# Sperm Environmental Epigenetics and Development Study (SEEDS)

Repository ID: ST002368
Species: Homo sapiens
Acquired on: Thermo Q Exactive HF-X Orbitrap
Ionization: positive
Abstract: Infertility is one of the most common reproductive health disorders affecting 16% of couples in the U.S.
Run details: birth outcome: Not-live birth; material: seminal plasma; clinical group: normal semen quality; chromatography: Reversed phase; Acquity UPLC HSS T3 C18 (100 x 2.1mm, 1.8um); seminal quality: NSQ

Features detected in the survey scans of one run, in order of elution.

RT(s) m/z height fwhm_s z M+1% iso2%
134 82.7895 1.4e6 6 - - -
134 239.0830 1.3e6 6 - - -
134 322.1559 1.3e6 6 - - -
134 390.1983 1.1e6 8 - - -
134 322.6479 8.9e5 6 - - -
134 362.1245 7.4e5 6 - - -
134 138.9915 7.3e5 33 - - -
134 467.8642 5.9e5 8 3 68 -
135 394.7023 6.2e6 8 2 35 -
135 394.9530 5.2e6 6 - - -
135 164.9482 2.0e6 33 - - -
135 525.9345 1.4e6 8 3 89 -
135 343.1402 1.2e6 6 - - -
135 100.0394 8.1e5 83 - - -
135 351.1499 7.4e5 8 - - -
135 395.4545 7.4e5 6 - - -
135 141.0140 6.4e5 80 - - -
137 189.0071 4.6e6 6 - - -
137 204.9795 4.2e6 6 - - -
137 207.0177 1.7e6 8 - - -
137 176.9846 1.4e6 105 - - -
137 162.9913 7.8e5 6 - - -
137 221.9821 6.5e5 9 - - -
138 118.1227 1.7e7 44 - - -
138 201.0871 1.7e6 6 - - -
138 409.1330 6.4e5 6 - - -
140 545.7316 2.0e7 6 2 50 -
140 387.1510 2.3e6 8 - - -
140 376.8055 2.3e6 5 - - -
141 276.1442 1.2e7 8 1 12 -
141 132.9584 1.2e7 6 - - -
141 239.1027 5.2e6 6 - - -
143 546.2529 2.1e7 6 3 83 -
143 410.6930 8.8e6 6 - - -
143 395.1906 5.9e6 4 2 32 -
143 256.7576 4.3e6 7 3 28 -
143 376.6503 2.5e6 7 2 28 -
143 730.3125 1.8e6 9 1 27 -
143 384.6328 1.3e6 7 - - -
143 392.6189 1.0e6 7 - - -
